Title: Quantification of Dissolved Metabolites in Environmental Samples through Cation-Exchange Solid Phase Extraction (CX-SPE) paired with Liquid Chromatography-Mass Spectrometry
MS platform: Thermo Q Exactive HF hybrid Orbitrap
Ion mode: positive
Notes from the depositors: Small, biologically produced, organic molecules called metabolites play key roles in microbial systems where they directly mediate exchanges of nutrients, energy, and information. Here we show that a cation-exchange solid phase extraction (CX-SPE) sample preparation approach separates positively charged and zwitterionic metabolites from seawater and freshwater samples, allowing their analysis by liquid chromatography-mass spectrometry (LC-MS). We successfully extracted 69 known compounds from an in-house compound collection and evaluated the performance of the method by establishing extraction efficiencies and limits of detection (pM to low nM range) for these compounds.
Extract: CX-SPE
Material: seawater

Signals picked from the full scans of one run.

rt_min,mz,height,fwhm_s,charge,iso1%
5.78,136.051,5.8e4,17,-,-
5.78,128.107,4.2e4,23,-,-
5.78,506.206,2.9e4,72,-,-
5.78,78.034,2.8e4,6,-,-
5.78,114.055,2.6e4,22,-,-
5.78,198.149,2.5e4,30,-,-
5.78,318.301,2.5e4,85,-,-
5.78,227.184,2.4e4,46,-,-
5.78,151.033,2.3e4,31,-,-
5.78,399.347,2.3e4,10,-,-
5.78,178.986,2.3e4,10,-,-
5.78,370.187,2.2e4,30,-,-
5.78,286.202,2.0e4,10,-,-
5.79,345.181,2.7e4,97,-,-
5.79,358.234,1.7e4,6,-,-
5.79,185.092,1.7e4,6,-,-
5.81,134.072,3.2e4,7,-,-
5.81,613.246,2.9e4,24,-,-
5.81,154.086,2.6e4,34,-,-
5.81,299.161,2.6e4,76,-,-
5.81,421.233,2.5e4,22,-,-
5.81,145.986,2.2e4,11,-,-
5.83,164.062,2.7e4,6,-,-
5.83,82.049,1.9e4,8,-,-
5.83,101.108,1.8e4,8,-,-
5.84,366.211,4.1e4,29,-,-
5.84,140.959,2.9e4,12,-,-
5.84,297.050,2.9e4,31,-,-
5.84,439.211,2.8e4,18,-,-
5.84,369.102,2.5e4,6,-,-
5.84,153.077,2.4e4,39,-,-
5.84,195.088,2.2e4,22,-,-
5.84,209.129,2.2e4,24,-,-
5.84,108.081,1.8e4,4,-,-
5.84,61.068,1.8e4,7,-,-
5.86,442.275,5.4e4,39,-,-
5.86,312.276,4.9e4,232,-,-
5.86,268.155,2.8e4,22,-,-
5.86,279.159,2.6e4,35,-,-
5.86,370.234,2.1e4,11,-,-
5.87,144.928,3.5e4,30,-,-
5.87,467.147,2.8e4,43,-,-
5.87,430.020,2.5e4,9,-,-
5.87,302.139,2.4e4,6,-,-
5.87,314.180,2.3e4,9,-,-
5.87,94.053,2.3e4,7,-,-
5.87,84.045,2.2e4,16,-,-
5.87,246.134,2.2e4,24,-,-
5.89,137.108,3.5e4,222,-,-
5.89,229.199,3.4e4,10,-,-
5.89,399.972,2.9e4,53,-,-
5.90,512.504,4.3e4,29,-,-
5.90,227.437,4.2e4,24,-,-
5.90,358.163,4.2e4,34,-,-
5.90,352.047,3.5e4,25,-,-
5.90,145.986,3.2e4,5,-,-
5.90,126.077,2.6e4,11,-,-
5.90,493.327,2.5e4,52,-,-
5.92,78.035,5.6e4,9,-,-
5.92,140.917,3.0e4,7,-,-
5.92,67.030,2.5e4,26,-,-
5.92,422.202,2.3e4,14,-,-
5.92,95.050,2.1e4,10,-,-
5.94,117.114,9.5e4,5,-,-
5.94,141.162,4.2e4,10,-,-
5.94,550.710,3.7e4,68,-,-
5.94,208.170,3.2e4,280,-,-
5.94,284.197,3.2e4,14,-,-
5.94,114.055,3.0e4,10,-,-
5.94,354.337,2.1e4,5,-,-
5.94,300.202,2.0e4,9,-,-
5.95,431.385,3.6e4,36,-,-
5.95,91.042,3.5e4,31,-,-
5.95,82.946,2.1e4,39,-,-
5.95,82.053,1.9e4,9,-,-
5.97,79.042,5.9e4,29,-,-
5.97,112.062,4.5e4,21,-,-
5.97,164.062,3.5e4,15,-,-
5.97,680.995,3.3e4,41,-,-
5.97,227.183,3.2e4,10,-,-
5.97,198.120,3.0e4,10,-,-
5.97,124.040,2.4e4,13,-,-
5.97,434.039,1.8e4,8,-,-
5.98,163.076,3.5e4,320,-,-
5.98,403.234,2.9e4,9,-,-
5.98,590.064,2.8e4,20,-,-
6.00,158.118,4.2e4,15,-,-
6.00,144.138,3.7e4,22,-,-
6.00,540.535,3.4e4,207,-,-
6.00,97.051,3.1e4,24,-,-
6.00,484.058,2.9e4,10,-,-
6.00,179.118,2.8e4,7,-,-
6.00,226.211,2.6e4,9,-,-
6.00,141.508,2.3e4,7,-,-
6.00,117.066,1.9e4,7,-,-
6.01,201.131,6.5e4,22,-,-
6.01,340.123,3.3e4,17,-,-
6.01,84.081,3.0e4,34,-,-
6.01,369.101,2.8e4,13,-,-
6.01,226.108,2.6e4,10,-,-
6.01,91.095,2.4e4,7,-,-
6.01,211.108,2.2e4,17,-,-
6.03,96.077,5.8e4,20,-,-
6.03,180.102,3.9e4,123,-,-
6.03,505.121,3.3e4,68,-,-
6.03,193.002,3.1e4,55,-,-
6.03,122.060,2.8e4,100,-,-
6.03,127.062,2.6e4,14,-,-
6.03,101.080,1.6e4,7,-,-
6.05,290.269,8.0e4,330,-,-
6.05,275.278,4.6e4,19,-,-
6.05,406.204,3.6e4,43,-,-
6.05,251.055,3.3e4,55,-,-
6.05,190.144,2.8e4,12,-,-
6.05,261.160,2.2e4,13,-,-
6.06,141.511,1.0e5,11,-,-
6.06,384.222,8.2e4,84,-,-
6.06,492.325,5.8e4,31,-,-
6.06,227.441,4.5e4,10,-,-
6.06,352.162,4.3e4,24,-,-
6.06,261.122,3.5e4,37,-,-
6.06,178.058,3.4e4,335,-,-
6.06,167.082,3.3e4,10,-,-
6.06,236.081,3.2e4,23,-,-
6.06,394.234,2.7e4,54,-,-
6.06,344.228,2.4e4,5,-,-
6.06,410.375,2.3e4,14,-,-
6.08,292.036,1.0e5,88,-,-
6.08,140.639,1.0e5,16,-,-
6.08,62.982,1.0e5,4,-,-
6.08,336.148,5.8e4,17,-,-
6.08,139.988,4.3e4,44,-,-
6.08,371.093,3.9e4,47,-,-
6.08,411.261,3.8e4,38,-,-
6.08,95.050,3.7e4,14,-,-
6.08,215.103,3.7e4,33,-,-
6.08,262.144,3.6e4,64,-,-
6.08,240.143,3.5e4,9,-,-
6.08,475.298,3.4e4,66,-,-
6.08,141.641,3.3e4,14,-,-
6.08,120.056,3.2e4,12,-,-
6.08,95.070,3.2e4,19,-,-
6.08,142.521,3.0e4,7,-,-
6.08,382.201,2.5e4,13,-,-
6.08,115.123,2.5e4,38,-,-
6.08,308.197,2.2e4,15,-,-
6.08,121.076,2.0e4,7,-,-
6.09,140.950,4.0e4,26,-,-
6.09,113.079,3.6e4,30,-,-
6.09,198.186,3.4e4,49,-,-
6.09,331.202,3.1e4,41,-,-
6.09,401.207,2.9e4,10,-,-
6.09,220.133,2.7e4,5,-,-
6.09,279.160,2.7e4,40,-,-
6.09,316.322,2.2e4,16,-,-
6.09,372.962,2.1e4,20,-,-
6.09,169.097,2.1e4,8,-,-
6.11,277.200,6.1e4,24,-,-
6.11,196.108,3.5e4,19,-,-
6.11,366.211,2.8e4,47,-,-
6.11,370.186,2.3e4,17,-,-
6.11,212.165,2.2e4,22,-,-
6.12,141.511,9.2e4,7,-,-
6.12,503.124,8.9e4,83,-,-
6.12,656.254,7.1e4,37,-,-
6.12,286.249,5.2e4,125,-,-
6.12,99.094,4.4e4,25,-,-
6.12,302.306,4.3e4,248,-,-
6.12,407.051,3.4e4,88,-,-
6.12,97.065,3.2e4,165,-,-
6.12,78.956,3.1e4,41,-,-
6.12,140.959,2.4e4,26,-,-
6.12,314.180,2.3e4,30,-,-
6.12,298.176,2.2e4,12,-,-
6.14,447.161,5.4e4,42,-,-
6.14,245.079,3.6e4,84,-,-
6.15,343.296,6.6e4,160,-,-
6.15,401.248,5.2e4,193,-,-
6.15,244.134,4.2e4,59,-,-
6.15,126.086,3.1e4,31,-,-
6.15,209.129,2.5e4,37,-,-
6.15,475.143,2.0e4,8,-,-
6.17,294.033,4.7e4,35,-,-
6.17,313.144,3.3e4,35,-,-
6.17,135.044,3.1e4,22,-,-
6.17,153.077,3.0e4,19,-,-
6.17,284.197,3.0e4,46,-,-
6.17,137.071,2.8e4,57,-,-
6.17,324.077,2.7e4,10,-,-
6.17,371.327,2.6e4,20,-,-
6.17,484.058,2.2e4,26,-,-
6.18,131.082,3.6e4,42,-,-
6.18,340.123,3.0e4,27,-,-
6.18,453.191,2.2e4,8,-,-
6.18,132.056,2.0e4,23,-,-
6.20,128.107,2.9e4,269,-,-
6.20,288.144,2.1e4,25,-,-
6.20,210.186,2.0e4,13,-,-
6.20,194.129,2.0e4,25,-,-
6.22,222.113,4.0e4,40,-,-
6.22,198.149,3.0e4,38,-,-
6.22,247.166,2.7e4,9,-,-
6.22,142.123,2.6e4,31,-,-
6.22,161.096,2.6e4,6,-,-
6.22,84.045,2.3e4,45,-,-
6.22,167.118,2.2e4,25,-,-
6.23,339.621,9.8e4,101,-,-
6.23,114.067,5.2e4,19,-,-
6.23,144.928,2.4e4,32,-,-
6.23,151.033,2.3e4,27,-,-
6.23,180.113,1.9e4,11,-,-
6.25,225.033,2.9e4,11,-,-
6.25,213.160,2.9e4,27,-,-
6.25,368.601,1.7e4,8,-,-
6.25,493.327,1.7e4,7,-,-
6.26,126.078,3.7e4,39,-,-
6.28,114.055,3.1e4,30,-,-
6.28,680.995,3.0e4,25,-,-
6.28,179.118,2.4e4,32,-,-
6.28,148.112,2.4e4,39,-,-
6.28,208.097,1.7e4,9,-,-
6.30,232.062,2.4e4,34,-,-
6.30,717.127,2.4e4,14,-,-
6.30,152.107,2.1e4,18,-,-
6.30,434.039,1.9e4,11,-,-
6.30,127.051,1.9e4,19,-,-
6.30,101.108,1.4e4,10,-,-
6.33,195.027,1.0e5,27,-,-
6.33,445.667,3.7e4,32,-,-
6.33,398.375,2.6e4,10,-,-
6.34,579.688,2.2e4,11,-,-
6.34,108.045,2.0e4,9,-,-
6.34,141.114,1.8e4,9,-,-
6.34,237.123,1.6e4,8,-,-
6.36,82.946,2.0e4,20,-,-
6.36,202.180,1.6e4,8,-,-
6.36,146.118,1.6e4,4,-,-
6.38,256.264,2.6e4,21,-,-
6.38,172.133,2.2e4,25,-,-
6.39,461.139,4.3e4,31,-,-
6.39,131.163,2.9e4,95,-,-
6.39,172.097,2.9e4,27,-,-
6.39,475.298,2.2e4,8,-,-
6.39,421.174,2.0e4,8,-,-
6.39,110.080,1.9e4,5,-,-
6.39,164.119,1.9e4,15,-,-
6.39,113.060,1.8e4,20,-,-
6.39,245.096,1.7e4,9,-,-
6.39,524.217,1.6e4,8,-,-
6.39,183.113,1.6e4,9,-,-
6.39,170.027,1.4e4,7,-,-
6.41,467.147,2.9e4,33,-,-
6.41,244.264,2.3e4,35,-,-
6.41,121.040,2.2e4,14,-,-
6.41,385.197,1.6e4,10,-,-
6.42,216.066,2.0e4,19,-,-
6.42,315.158,1.7e4,7,-,-
6.42,181.109,1.5e4,5,-,-
6.42,245.150,1.5e4,12,-,-
6.44,161.096,2.2e4,26,-,-
6.44,141.102,1.6e4,11,-,-
6.45,170.118,3.3e4,121,-,-
6.45,185.165,3.1e4,42,-,-
6.45,136.076,2.3e4,57,-,-
6.45,504.124,2.1e4,8,-,-
6.45,100.051,2.0e4,8,-,-
6.45,168.077,1.7e4,19,-,-
6.47,101.035,1.9e4,10,-,-
6.49,136.051,8.2e4,16,-,-
6.49,210.074,2.3e4,14,-,-
6.49,111.081,1.5e4,16,-,-
6.50,512.504,2.0e4,6,-,-
6.50,421.234,1.6e4,9,-,-
6.50,663.454,1.5e4,8,-,-
6.50,222.149,1.4e4,7,-,-
6.52,252.049,3.7e4,37,-,-
6.52,394.190,3.5e4,106,-,-
6.53,108.081,2.1e4,33,-,-
6.55,177.066,1.6e4,16,-,-
6.56,193.159,1.7e4,8,-,-
6.56,204.124,1.7e4,12,-,-
6.56,168.102,1.7e4,7,-,-
6.58,268.155,1.8e4,11,-,-
6.60,161.092,3.1e4,21,-,-
6.60,165.066,1.6e4,11,-,-
6.60,345.181,1.6e4,6,-,-
6.61,380.174,6.6e4,264,-,-
6.61,158.118,2.9e4,63,-,-
6.61,247.166,2.2e4,21,-,-
6.61,475.298,1.9e4,6,-,-
6.61,139.018,1.8e4,14,-,-
6.63,382.201,2.9e4,95,-,-
6.63,175.108,2.4e4,25,-,-
6.63,370.186,1.6e4,7,-,-
6.63,258.243,1.5e4,6,-,-
6.63,233.915,1.5e4,4,-,-
6.64,237.123,2.1e4,12,-,-
6.64,150.092,2.0e4,46,-,-
6.66,132.066,3.1e4,21,-,-
6.66,105.034,2.0e4,29,-,-
6.66,217.107,2.0e4,12,-,-
6.66,110.080,1.6e4,6,-,-
6.67,126.055,4.5e4,18,-,-
6.67,506.206,4.2e4,60,-,-
6.67,226.211,3.5e4,61,-,-
6.67,209.129,2.2e4,5,-,-
6.67,568.565,2.0e4,8,-,-
6.67,245.096,1.9e4,13,-,-
6.67,371.229,1.9e4,19,-,-
6.69,425.178,5.6e4,67,-,-
6.69,680.061,5.3e4,8,-,-
6.69,468.973,4.7e4,8,-,-
6.69,180.066,2.7e4,44,-,-
6.69,170.081,2.6e4,16,-,-
6.69,234.186,2.2e4,20,-,-
6.69,213.160,2.1e4,8,-,-
6.69,399.347,2.1e4,15,-,-
6.69,172.097,1.9e4,10,-,-
6.69,539.227,1.6e4,7,-,-
6.71,202.017,5.6e4,8,-,-
6.71,446.990,3.3e4,9,-,-
6.71,562.613,2.8e4,11,-,-
6.71,142.123,2.7e4,49,-,-
6.71,261.955,2.7e4,11,-,-
6.71,313.144,2.6e4,32,-,-
6.71,416.215,2.2e4,18,-,-
6.72,298.176,2.4e4,59,-,-
6.72,113.060,2.2e4,10,-,-
6.72,406.057,1.7e4,12,-,-
6.74,412.390,8.8e4,7,-,-
6.74,138.066,4.6e4,52,-,-
6.74,354.337,4.4e4,8,-,-
6.74,189.114,4.0e4,74,-,-
6.74,208.119,2.8e4,29,-,-
6.74,410.374,2.6e4,8,-,-
6.74,127.062,1.9e4,25,-,-
6.75,646.175,2.9e4,14,-,-
6.75,290.073,2.9e4,11,-,-
6.75,422.203,2.6e4,36,-,-
6.75,675.107,2.5e4,9,-,-
6.75,244.118,2.4e4,40,-,-
6.75,431.385,2.2e4,28,-,-
6.75,674.109,2.1e4,8,-,-
6.75,140.107,1.7e4,13,-,-
6.77,668.157,9.4e4,19,-,-
6.77,315.158,3.2e4,18,-,-
6.77,245.113,2.7e4,30,-,-
6.77,372.962,2.3e4,18,-,-
6.77,151.033,2.2e4,31,-,-
6.77,225.123,2.1e4,43,-,-
6.77,245.150,2.1e4,12,-,-
6.77,140.071,2.0e4,22,-,-
6.77,240.143,1.9e4,19,-,-
6.77,90.056,1.8e4,11,-,-
6.78,115.087,1.1e5,7,-,-
6.78,122.072,1.0e5,15,-,-
6.78,113.108,9.5e4,7,-,-
6.78,102.067,9.4e4,4,-,-
6.78,154.098,8.9e4,7,-,-
6.78,163.098,8.0e4,8,-,-
6.78,103.087,7.8e4,7,-,-
6.78,142.098,5.5e4,12,-,-
6.78,168.113,5.4e4,19,-,-
6.78,139.098,5.2e4,8,-,-
6.78,182.104,4.8e4,13,-,-
6.78,153.114,4.6e4,6,-,-
6.78,145.097,4.4e4,20,-,-
6.78,100.087,4.4e4,40,-,-
6.78,120.056,4.3e4,13,-,-
6.78,167.093,4.0e4,14,-,-
6.78,164.093,3.9e4,42,-,-
6.78,158.093,3.6e4,17,-,-
6.78,212.901,3.5e4,45,-,-
6.78,108.056,3.3e4,24,-,-
6.78,181.109,3.3e4,9,-,-
6.78,273.147,3.2e4,22,-,-
6.78,117.103,3.2e4,12,-,-
6.78,120.081,3.2e4,15,-,-
6.78,170.093,3.2e4,7,-,-
6.78,175.098,3.1e4,49,-,-
6.78,170.129,3.1e4,11,-,-
6.78,134.072,3.0e4,172,-,-
6.78,152.118,2.9e4,7,-,-
6.78,168.077,2.7e4,9,-,-
6.78,202.108,2.6e4,64,-,-
6.78,177.114,2.5e4,8,-,-
6.78,113.084,2.3e4,36,-,-
6.78,141.102,2.2e4,11,-,-
6.78,85.040,2.1e4,5,-,-
6.78,180.113,2.1e4,24,-,-
6.78,184.108,2.1e4,10,-,-
6.78,191.129,2.1e4,7,-,-
6.78,115.123,2.0e4,9,-,-
6.78,512.504,2.0e4,15,-,-
6.78,506.226,2.0e4,15,-,-
6.78,370.234,1.9e4,24,-,-
6.78,204.124,1.9e4,14,-,-
6.80,142.086,6.7e4,85,-,-
6.80,96.056,6.1e4,26,-,-
6.80,226.108,2.8e4,59,-,-
